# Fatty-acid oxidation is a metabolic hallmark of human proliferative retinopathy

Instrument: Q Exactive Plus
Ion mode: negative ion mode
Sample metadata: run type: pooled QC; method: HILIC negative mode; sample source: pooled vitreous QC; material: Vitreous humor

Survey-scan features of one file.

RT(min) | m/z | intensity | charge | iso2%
5.08 | 142.020 | 3.7e6 | - | -
5.10 | 115.004 | 3.6e6 | - | -
5.11 | 96.976 | 2.9e6 | - | -
5.13 | 89.024 | 5.5e6 | - | -
5.16 | 89.024 | 5.2e6 | - | -
5.19 | 87.009 | 3.9e6 | - | -
5.22 | 98.972 | 2.4e6 | - | -
5.22 | 87.009 | 4.4e6 | - | -
5.23 | 96.976 | 4.5e6 | - | -
5.23 | 142.020 | 3.3e6 | - | -
5.23 | 174.954 | 4.9e6 | - | -
5.23 | 94.981 | 4.0e6 | - | -
5.28 | 142.020 | 3.0e6 | - | -
5.30 | 89.024 | 4.8e6 | - | -
5.32 | 89.024 | 4.5e6 | - | -
5.34 | 167.021 | 4.2e7 | 1 | 1
5.34 | 142.020 | 2.9e6 | 1 | -
5.34 | 154.948 | 3.4e6 | - | -
5.38 | 89.024 | 4.4e6 | - | -
5.41 | 105.019 | 3.3e6 | - | -
5.41 | 87.009 | 6.5e6 | - | -
5.41 | 156.991 | 3.4e6 | - | -
5.41 | 142.020 | 2.7e6 | - | -
5.45 | 105.019 | 3.4e6 | - | -
5.48 | 87.009 | 6.6e6 | - | -
5.50 | 89.024 | 4.0e6 | - | -
5.50 | 105.019 | 3.4e6 | - | -
5.51 | 87.009 | 6.8e6 | - | -
5.55 | 87.009 | 7.6e6 | - | -
5.61 | 105.019 | 3.8e6 | - | -
5.65 | 173.009 | 2.5e7 | - | -
5.65 | 105.019 | 4.1e6 | - | -
5.66 | 89.024 | 4.1e6 | - | -
5.69 | 142.020 | 2.1e6 | - | -
5.69 | 87.009 | 7.5e6 | - | -
5.72 | 135.030 | 2.0e6 | - | -
5.73 | 89.024 | 3.6e6 | - | -
5.75 | 87.009 | 7.9e6 | - | -
5.75 | 173.958 | 2.3e6 | - | -
5.77 | 105.019 | 4.3e6 | - | -
5.79 | 89.024 | 4.1e6 | - | -
5.85 | 87.009 | 7.4e6 | - | -
5.85 | 89.024 | 3.6e6 | - | -
5.88 | 89.024 | 3.7e6 | - | -
5.93 | 87.009 | 7.5e6 | - | -
5.93 | 89.024 | 3.7e6 | - | -
5.96 | 87.009 | 7.2e6 | - | -
5.96 | 105.019 | 4.8e6 | - | -
6.07 | 135.030 | 2.1e6 | - | -
6.11 | 87.009 | 5.9e6 | - | -
6.12 | 89.024 | 3.3e6 | - | -
6.14 | 87.009 | 6.0e6 | - | -
6.17 | 89.024 | 3.5e6 | - | -
6.20 | 87.009 | 5.3e6 | - | -
6.20 | 89.024 | 3.2e6 | - | -
6.21 | 135.030 | 2.2e6 | - | -
6.22 | 89.024 | 3.2e6 | - | -
6.23 | 94.981 | 6.9e6 | - | -
6.36 | 89.024 | 3.0e6 | - | -
6.41 | 135.030 | 2.2e6 | - | -
6.44 | 87.009 | 3.5e6 | - | -
6.47 | 89.024 | 2.9e6 | - | -
6.51 | 89.024 | 2.9e6 | - | -
6.59 | 175.043 | 3.5e7 | - | -
6.59 | 89.024 | 2.9e6 | - | -
6.69 | 89.024 | 2.6e6 | - | -
6.71 | 87.009 | 2.4e6 | - | -
6.76 | 94.981 | 7.6e6 | - | -
6.76 | 87.009 | 2.2e6 | - | -
6.80 | 173.958 | 3.5e6 | - | -
6.80 | 253.021 | 2.0e6 | - | -
6.82 | 89.024 | 2.7e6 | - | -
6.90 | 155.002 | 2.5e6 | - | -
6.90 | 89.024 | 2.3e6 | - | -
6.92 | 94.981 | 7.5e6 | - | -
6.92 | 105.019 | 6.6e6 | - | -
6.95 | 89.024 | 2.5e6 | - | -
6.99 | 94.981 | 7.4e6 | - | -
7.00 | 89.024 | 2.5e6 | - | -
7.02 | 94.981 | 7.9e6 | - | -
7.02 | 76.970 | 2.1e6 | - | -
7.09 | 94.981 | 8.1e6 | - | -
7.18 | 174.041 | 1.2e7 | - | -
7.22 | 161.046 | 2.9e6 | 1 | -
7.25 | 155.002 | 2.7e6 | - | -
7.26 | 131.035 | 2.6e6 | - | -
7.29 | 131.035 | 2.7e6 | 1 | -
7.31 | 89.024 | 2.4e6 | - | -
7.31 | 131.035 | 2.2e6 | - | -
7.32 | 89.024 | 2.3e6 | - | -
7.35 | 73.030 | 2.6e6 | 1 | -
7.37 | 117.019 | 2.6e7 | 1 | 1
7.40 | 115.004 | 4.6e6 | - | -
7.41 | 89.024 | 2.5e6 | - | -
7.41 | 76.970 | 2.1e6 | - | -
7.42 | 133.014 | 2.3e7 | 1 | 1
7.42 | 115.004 | 5.1e6 | 1 | 1
7.44 | 135.030 | 2.6e6 | - | -
7.45 | 147.030 | 8.3e6 | 1 | 1
7.48 | 76.970 | 2.0e6 | - | -
7.51 | 76.970 | 2.1e6 | - | -
7.51 | 175.043 | 3.2e7 | - | -
7.63 | 103.004 | 2.5e6 | 1 | -
7.63 | 87.045 | 3.1e6 | 1 | -
7.63 | 76.970 | 2.1e6 | - | -
7.66 | 87.045 | 2.0e6 | - | -
7.70 | 94.981 | 8.8e6 | - | -
7.70 | 76.970 | 2.1e6 | - | -
7.73 | 165.041 | 3.9e6 | 1 | -
7.73 | 209.031 | 2.3e6 | 1 | -
7.76 | 76.970 | 2.1e6 | - | -
7.86 | 76.970 | 2.3e6 | - | -
7.87 | 96.960 | 8.3e6 | - | -
7.88 | 96.960 | 1.5e7 | - | -
7.91 | 96.960 | 2.3e7 | 1 | 4
7.91 | 94.981 | 9.8e6 | - | -
7.92 | 88.988 | 3.7e6 | 1 | -
7.92 | 76.970 | 2.3e6 | - | -
7.98 | 76.970 | 2.2e6 | - | -
7.99 | 94.981 | 9.2e6 | - | -
8.03 | 76.970 | 2.0e6 | - | -
8.08 | 76.970 | 2.2e6 | - | -
8.12 | 94.981 | 9.1e6 | - | -
8.20 | 94.981 | 9.1e6 | - | -
8.20 | 76.970 | 2.3e6 | - | -
8.26 | 76.970 | 2.2e6 | - | -
8.30 | 94.981 | 9.4e6 | - | -
8.33 | 121.030 | 3.6e6 | 1 | -
8.33 | 165.019 | 7.2e6 | 1 | -
8.33 | 76.970 | 2.2e6 | - | -
8.36 | 76.970 | 2.0e6 | - | -
8.37 | 76.970 | 2.1e6 | - | -
8.41 | 155.002 | 3.1e6 | - | -
8.45 | 94.981 | 9.9e6 | - | -
8.48 | 76.970 | 2.1e6 | - | -
8.51 | 155.002 | 3.3e6 | - | -
8.51 | 76.970 | 2.1e6 | - | -
8.53 | 76.970 | 2.1e6 | - | -
8.58 | 76.970 | 2.2e6 | - | -
8.58 | 94.981 | 9.7e6 | - | -
8.58 | 155.002 | 3.1e6 | - | -
8.61 | 155.002 | 3.2e6 | - | -
8.63 | 96.970 | 2.3e6 | - | -
8.65 | 173.009 | 1.1e7 | - | -
8.65 | 96.970 | 2.9e6 | - | -
8.65 | 94.981 | 9.9e6 | - | -
8.65 | 76.970 | 2.2e6 | - | -
8.68 | 155.002 | 3.2e6 | - | -
8.71 | 155.002 | 3.2e6 | - | -
8.72 | 76.970 | 2.2e6 | - | -
8.74 | 76.970 | 2.2e6 | - | -
8.79 | 175.043 | 2.8e7 | - | -
8.79 | 76.970 | 2.2e6 | - | -
8.81 | 76.970 | 2.2e6 | - | -
8.83 | 94.981 | 9.7e6 | - | -
8.85 | 155.002 | 3.4e6 | - | -
8.86 | 94.981 | 1.0e7 | - | -
8.86 | 76.970 | 2.2e6 | - | -
8.89 | 76.970 | 2.2e6 | - | -
8.90 | 155.002 | 3.4e6 | - | -
8.91 | 94.981 | 1.0e7 | - | -
8.91 | 76.970 | 2.3e6 | - | -
8.93 | 94.981 | 9.9e6 | 1 | -
8.93 | 155.002 | 3.2e6 | - | -
8.94 | 76.970 | 2.3e6 | - | -
8.99 | 76.970 | 2.2e6 | - | -
9.00 | 175.043 | 2.5e7 | - | -
9.00 | 94.981 | 1.0e7 | - | -
9.00 | 76.970 | 2.3e6 | - | -
9.04 | 155.002 | 3.4e6 | - | -
9.04 | 76.970 | 2.2e6 | - | -
9.12 | 194.906 | 2.2e6 | - | -
9.12 | 116.929 | 2.0e6 | - | -
9.12 | 76.970 | 2.2e6 | - | -
9.13 | 155.002 | 3.4e6 | - | -
9.15 | 155.002 | 3.4e6 | - | -
9.18 | 155.002 | 3.4e6 | - | -
9.19 | 76.970 | 2.2e6 | - | -
9.21 | 94.981 | 1.1e7 | - | -
9.21 | 76.970 | 2.3e6 | - | -
9.21 | 175.043 | 2.5e7 | - | -
9.21 | 155.002 | 3.7e6 | - | -
9.24 | 155.002 | 3.4e6 | - | -
9.25 | 76.970 | 2.2e6 | - | -
9.30 | 76.970 | 2.2e6 | - | -
9.32 | 94.981 | 1.0e7 | - | -
9.32 | 76.970 | 2.5e6 | - | -
9.32 | 155.002 | 3.7e6 | - | -
9.39 | 94.981 | 1.0e7 | - | -
9.39 | 76.970 | 2.3e6 | - | -
9.40 | 76.970 | 2.0e6 | - | -
9.43 | 94.981 | 1.0e7 | 1 | -
9.43 | 76.970 | 2.2e6 | - | -
9.51 | 76.970 | 2.4e6 | - | -
9.51 | 175.043 | 2.3e7 | - | -
9.51 | 232.979 | 2.5e6 | - | -
9.56 | 155.002 | 3.7e6 | - | -
9.56 | 292.892 | 2.4e6 | - | -
9.57 | 172.958 | 6.1e7 | - | -
9.57 | 175.043 | 2.3e7 | - | -
